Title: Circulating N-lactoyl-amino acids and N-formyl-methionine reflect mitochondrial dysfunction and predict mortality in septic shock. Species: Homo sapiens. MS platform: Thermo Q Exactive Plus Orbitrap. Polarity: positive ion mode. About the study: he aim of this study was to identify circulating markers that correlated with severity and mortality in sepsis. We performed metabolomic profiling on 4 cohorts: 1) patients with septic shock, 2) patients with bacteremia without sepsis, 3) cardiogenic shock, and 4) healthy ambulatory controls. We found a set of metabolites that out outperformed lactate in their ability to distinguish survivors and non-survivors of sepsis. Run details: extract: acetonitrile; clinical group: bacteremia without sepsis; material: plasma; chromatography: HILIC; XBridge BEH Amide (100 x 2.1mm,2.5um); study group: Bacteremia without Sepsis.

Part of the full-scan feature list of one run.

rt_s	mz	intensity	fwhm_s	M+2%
274	151.062	2.1e6	6	5
274	152.054	1.7e6	6	-
274	246.095	1.1e6	5	-
277	241.070	6.7e7	7	-
277	503.114	7.6e6	8	8
277	242.068	5.8e6	7	-
277	374.035	3.0e6	7	8
277	519.088	1.4e6	5	11
277	418.025	1.4e6	7	8
278	481.132	5.4e7	7	8
278	743.176	9.9e5	6	-
279	235.165	5.7e7	5	-
279	257.147	4.3e7	6	1
279	221.186	8.4e6	6	-
279	261.181	6.9e6	6	-
279	283.163	2.4e6	6	-
279	273.121	1.7e6	6	-
280	118.086	5.0e8	7	-
280	144.102	3.3e7	7	-
280	119.090	2.7e7	7	-
280	140.068	1.3e7	7	-
280	156.042	1.9e6	7	-
283	176.139	9.7e6	5	-
283	202.155	9.7e5	6	-
284	178.086	1.1e6	6	-
286	104.107	1.2e8	10	-
287	182.081	7.2e7	7	-
287	165.055	1.3e7	7	-
287	136.076	1.1e7	7	-
287	123.044	4.1e6	7	-
287	411.049	3.3e6	8	2
287	119.049	1.9e6	7	-
287	147.044	1.7e6	6	-
287	204.063	1.2e6	6	-
287	91.054	1.2e6	7	-
290	138.055	3.5e7	5	-
290	72.081	1.4e7	4	-
290	119.016	1.9e6	8	4
290	391.101	1.6e6	7	-
290	122.081	1.5e6	13	-
291	148.097	4.2e6	4	-
291	180.049	4.0e6	13	-
291	350.084	2.9e6	5	-
291	445.182	1.8e6	6	-
292	118.082	1.3e6	7	-
293	72.081	4.1e7	5	-
293	158.067	1.8e6	9	-
293	243.101	1.4e6	6	-
293	160.097	1.2e6	6	-
294	126.022	2.7e7	6	4
294	148.004	2.9e6	7	4
296	86.096	2.4e6	5	-
297	104.071	1.3e7	7	-
297	169.986	2.1e6	15	-
299	204.123	2.7e8	6	1
299	207.142	1.1e8	6	1
299	219.027	2.8e6	21	7
299	146.081	1.7e6	6	-
300	229.155	1.9e7	6	-
300	226.105	2.4e6	8	-
300	160.034	2.0e6	5	-
301	130.086	7.1e6	8	-
301	138.053	6.8e6	5	-
301	137.071	1.3e6	9	-
304	116.071	5.3e8	7	-
304	117.074	3.0e7	7	1
304	70.065	1.0e7	7	-
305	203.053	1.3e8	14	1
305	209.073	9.6e7	14	1
305	208.069	6.1e6	14	-
305	244.079	5.9e6	13	1
305	186.112	5.8e6	10	-
305	173.092	4.9e6	6	-
305	205.068	4.7e6	7	5
305	250.099	4.5e6	14	-
305	126.022	3.5e6	8	-
305	389.136	2.6e6	7	2
305	383.116	1.6e6	13	-
305	241.155	1.5e6	6	-
305	225.047	1.4e6	14	-
305	395.156	1.2e6	7	-
306	182.081	4.9e6	12	-
306	117.068	1.0e6	7	-
307	141.066	2.5e6	6	-
308	282.120	3.7e6	7	-
308	198.088	1.5e6	6	-
308	248.149	1.2e6	6	-
310	188.128	2.3e6	8	-
310	161.092	1.2e6	6	-
310	86.096	1.2e6	11	-
311	414.054	6.9e6	5	8
311	198.097	6.7e6	8	1
311	204.118	4.9e6	8	-
311	180.087	3.1e6	7	-
311	247.092	2.4e6	6	-
311	186.107	2.3e6	7	-
311	312.111	1.8e6	5	-
311	318.131	1.6e6	5	-
311	157.061	1.3e6	14	-
312	104.071	3.2e7	7	-
313	286.120	2.6e6	6	-
314	230.096	4.7e6	6	3
314	106.086	1.6e6	6	-
315	162.113	1.2e7	6	-
315	252.078	5.5e6	5	5
315	127.050	1.1e6	6	-
318	269.125	3.9e6	6	-
318	302.121	2.5e6	5	-
318	280.139	2.3e6	5	-
318	169.036	2.3e6	5	-
318	308.141	2.2e6	5	-
318	286.159	1.9e6	5	-
318	134.081	1.5e6	5	-
319	122.081	6.4e6	6	-
319	90.055	2.2e6	4	-
319	233.063	1.6e6	5	-
321	143.082	3.7e6	5	-
321	148.043	3.2e6	6	-
321	219.027	3.1e6	5	6
321	225.047	2.4e6	4	-
323	166.086	2.3e6	5	-
323	245.107	1.9e6	4	-
324	181.037	1.8e6	5	-
324	283.063	1.5e6	5	-
326	96.928	5.3e6	16	-
327	136.940	2.7e8	15	16
327	176.875	7.7e7	16	22
327	94.930	3.2e7	9	-
327	372.829	8.4e6	13	37
327	192.907	3.1e6	15	-
327	274.852	2.7e6	16	-
327	334.874	2.3e6	13	-
327	316.920	2.3e6	9	28
327	568.783	2.0e6	12	47
327	218.943	1.8e6	15	-
327	330.819	1.6e6	16	-
327	530.827	1.6e6	12	43
327	486.837	1.2e6	12	47
327	180.872	1.2e6	16	-
327	374.809	1.1e6	16	-
327	414.897	9.8e5	8	-
329	234.917	1.3e8	12	23
329	332.894	1.1e8	12	28
329	430.871	2.0e7	10	34
329	528.848	1.7e7	7	41
329	290.884	1.4e7	15	32
329	626.825	1.2e7	7	47
329	470.806	3.8e6	12	43
329	336.890	3.3e6	12	-
329	724.802	2.8e6	7	53
329	666.760	2.8e6	8	51
329	238.913	2.0e6	13	-
329	764.737	2.0e6	7	51
329	628.803	1.6e6	12	47
329	822.779	1.4e6	6	63
329	532.845	1.3e6	8	-
329	630.823	1.1e6	7	-
329	434.867	1.0e6	8	-
329	862.714	1.0e6	7	73
329	122.925	9.8e5	14	-
330	119.925	2.4e6	9	-
330	136.946	2.2e6	14	-
331	136.936	2.2e6	7	-
331	140.936	1.6e6	15	-
331	132.066	1.1e6	6	-
331	234.908	9.9e5	12	-
332	168.977	4.7e7	6	-
332	165.967	1.4e7	6	15
332	93.065	1.3e7	6	-
332	364.931	1.1e7	6	29
332	266.954	9.7e6	6	-
332	170.975	7.0e6	6	-
332	90.055	3.7e6	6	-
332	361.921	3.2e6	6	28
332	560.885	3.0e6	6	37
332	263.944	3.0e6	6	17
332	462.908	2.8e6	6	34
332	658.862	2.7e6	6	51
332	119.925	2.5e6	16	-
332	268.952	2.1e6	6	-
332	298.990	1.8e6	5	-
332	322.920	1.7e6	6	-
332	396.967	1.6e6	5	-
332	404.866	1.2e6	6	-
332	295.980	1.1e6	3	-
332	224.943	1.1e6	6	-
332	690.898	1.0e6	3	-
334	170.033	1.7e7	5	6
334	207.989	1.1e7	5	14
334	132.077	1.1e7	5	-
334	173.052	7.6e6	5	-
334	211.007	5.0e6	5	-
334	135.096	4.7e6	3	-
334	305.966	2.5e6	5	-
334	136.936	1.1e6	8	-
334	308.984	1.0e6	5	-
338	209.125	1.5e8	6	7
338	114.032	1.0e7	6	8
338	307.102	4.6e6	5	-
338	298.045	1.8e6	5	-
338	405.079	1.6e6	5	-
339	200.068	1.1e8	5	7
339	140.995	8.8e6	5	7
339	370.230	5.6e6	5	-
339	76.076	3.9e6	6	-
339	379.286	3.8e6	5	-
339	195.977	3.4e6	6	-
339	203.087	2.3e6	6	-
339	361.173	2.0e6	5	-
339	208.119	1.4e6	6	-
339	171.160	1.2e6	5	-
339	314.787	1.1e6	9	-
339	232.842	9.8e5	9	-
339	102.055	9.8e5	3	-
340	332.274	3.3e6	5	-
340	341.331	1.9e6	5	-
341	171.169	2.2e8	6	1
341	162.113	2.1e8	6	-
341	120.066	7.9e6	6	-
341	165.131	4.1e6	6	-
341	170.163	2.3e6	6	-
341	317.056	2.0e6	6	-
341	74.060	1.0e6	5	-
343	153.159	3.8e7	5	-
343	129.066	1.4e7	5	-
343	160.902	1.4e7	5	-
343	102.091	1.1e7	5	-
343	218.943	5.6e6	3	-
343	180.003	1.1e6	3	-
344	144.928	2.3e7	5	-
344	191.114	2.0e7	5	-
344	202.969	1.9e7	6	8
344	120.966	1.4e7	6	-
344	193.151	9.6e6	7	-
344	184.095	8.4e6	6	-
344	242.962	8.0e6	5	-
344	308.933	6.2e6	6	-
344	300.946	4.3e6	3	-
344	140.047	3.5e6	6	-
344	164.029	3.3e6	5	-
344	78.956	3.1e6	5	-
344	173.030	3.1e6	3	-
344	266.923	2.0e6	3	-
344	382.949	1.8e6	3	-
344	146.926	1.6e6	3	-
344	98.058	1.2e6	5	-
344	122.964	1.1e6	6	-
345	284.972	4.0e7	8	7
345	175.140	4.1e6	5	-
345	124.073	3.5e6	6	-
345	275.154	1.8e6	8	-
345	266.098	1.6e6	8	-
345	137.029	1.4e6	7	-
345	257.143	1.0e6	3	-
345	546.956	1.0e6	9	-
346	122.010	1.1e7	5	-
346	120.003	9.5e6	6	-
346	286.016	8.4e6	5	-
346	448.979	7.3e6	9	-
346	284.009	5.9e6	5	-
346	530.982	4.0e6	9	11
346	532.025	2.4e6	5	-
346	612.985	2.2e6	9	-
346	450.022	2.2e6	6	-
346	368.019	2.2e6	6	-
346	448.015	2.0e6	5	-
346	309.977	1.5e6	5	-
346	530.018	1.5e6	6	-
346	204.013	1.4e6	6	-
346	694.988	1.4e6	9	-
346	366.012	1.4e6	6	-
346	614.028	1.4e6	5	-
346	202.006	1.3e6	5	-
346	244.006	1.1e6	5	-
346	612.021	1.1e6	5	-
346	241.999	1.1e6	5	-
346	307.971	1.0e6	5	-
346	696.031	9.7e5	5	-
347	435.009	2.9e6	21	-
347	106.997	2.0e6	33	-
347	575.977	1.2e6	7	-
347	669.960	1.0e6	8	-
348	146.019	1.3e7	29	-
348	268.984	4.2e6	33	-
348	353.006	2.8e6	32	-
348	609.493	1.7e6	10	-
348	825.980	1.5e6	9	-
348	350.979	1.1e6	31	-
349	597.011	4.0e7	17	4
349	679.014	2.4e7	15	-
349	761.017	1.4e7	11	6
349	526.988	9.0e6	15	-
349	843.020	8.7e6	11	7
349	105.996	8.7e6	6	-
349	567.990	8.2e6	13	-
349	608.991	5.3e6	15	-
349	925.023	4.6e6	10	9
349	649.993	4.6e6	13	-
349	690.994	3.8e6	10	-
349	104.995	3.6e6	9	-
349	743.976	3.1e6	9	-
349	254.983	3.0e6	32	-
349	948.985	2.8e6	16	-
349	731.996	2.8e6	9	-
349	104.989	2.6e6	5	-
349	485.987	2.5e6	16	-
349	527.490	2.3e6	13	-
349	186.987	2.3e6	20	-
349	350.993	1.9e6	6	-
349	772.998	1.9e6	9	-
349	720.016	1.7e6	8	-
349	650.494	1.5e6	9	-
349	691.496	1.5e6	9	-
349	837.961	1.5e6	16	-
349	855.001	1.4e6	10	-
349	268.979	1.3e6	32	-
349	867.985	1.2e6	10	-
349	907.983	1.0e6	15	-
349	802.020	9.8e5	8	-
351	814.000	1.3e6	13	-
351	638.012	1.1e6	10	-
352	187.999	1.2e7	33	-
352	105.996	9.0e6	9	-
352	568.491	2.3e6	16	-
352	269.011	2.0e6	10	-
352	187.003	1.2e6	18	-
352	294.964	9.7e5	33	-
353	269.014	3.2e6	14	-
353	187.004	1.9e6	33	-
353	878.962	1.0e6	16	-
354	191.040	3.5e7	6	-
354	169.058	2.2e7	6	-
354	147.077	1.3e7	6	-
354	355.046	1.1e7	6	-
354	273.043	1.0e7	6	-
354	130.050	8.4e6	6	-
354	437.050	5.1e6	6	-
354	519.053	5.0e6	6	-
354	601.056	4.0e6	6	-
354	295.025	2.9e6	6	-
354	683.059	2.4e6	6	-
354	151.048	2.3e6	6	-
354	213.022	2.3e6	6	-
354	379.008	2.0e6	6	-
354	152.032	1.8e6	6	-
354	461.011	1.7e6	6	-
354	84.044	1.4e6	6	-
354	625.017	1.3e6	5	-
354	570.012	1.3e6	6	-
354	207.014	1.2e6	6	-
354	765.062	1.2e6	6	-
354	543.014	1.1e6	5	-
354	707.020	1.0e6	5	-
354	529.011	1.0e6	7	-
354	581.993	1.0e6	3	-
356	178.059	3.1e6	11	-
356	156.077	2.5e6	11	-
357	200.041	2.6e6	10	-
357	282.044	9.8e5	13	-
359	150.014	6.8e6	6	-
359	153.024	6.6e6	7	-
359	104.995	3.8e6	21	-
359	317.030	2.8e6	6	-
359	314.020	2.7e6	6	-
359	232.017	1.6e6	6	-
359	235.027	1.4e6	6	-
359	106.050	1.1e6	6	-
359	396.023	1.0e6	6	-
360	109.060	1.2e6	7	-
360	399.033	1.0e6	6	-
361	177.025	2.6e6	7	-
361	280.092	2.1e6	5	-
362	146.118	3.3e6	6	-
362	168.100	1.2e6	5	-
363	261.046	1.3e6	3	-
363	217.082	1.0e6	5	-
363	239.064	9.9e5	3	-
366	144.985	4.5e6	26	-
366	192.024	3.1e6	6	-
366	586.891	1.1e6	16	-
367	128.954	1.6e8	34	-
367	210.957	4.2e6	28	-
367	214.006	2.4e6	6	-
367	198.085	2.2e6	5	-
367	220.067	2.2e6	5	-
367	148.060	1.7e6	5	-
367	750.897	1.4e6	16	-
367	832.900	1.2e6	20	-
367	668.894	1.2e6	21	-
367	296.009	1.2e6	5	-
367	302.070	1.0e6	5	-
368	160.133	3.0e6	5	-
369	186.987	2.0e6	13	-
369	603.931	1.8e6	18	-
369	518.966	1.2e6	21	-
369	533.909	1.1e6	18	-
369	738.917	1.1e6	21	-
370	226.988	6.8e7	33	-
370	105.996	9.2e6	5	-
370	562.930	5.2e6	20	-
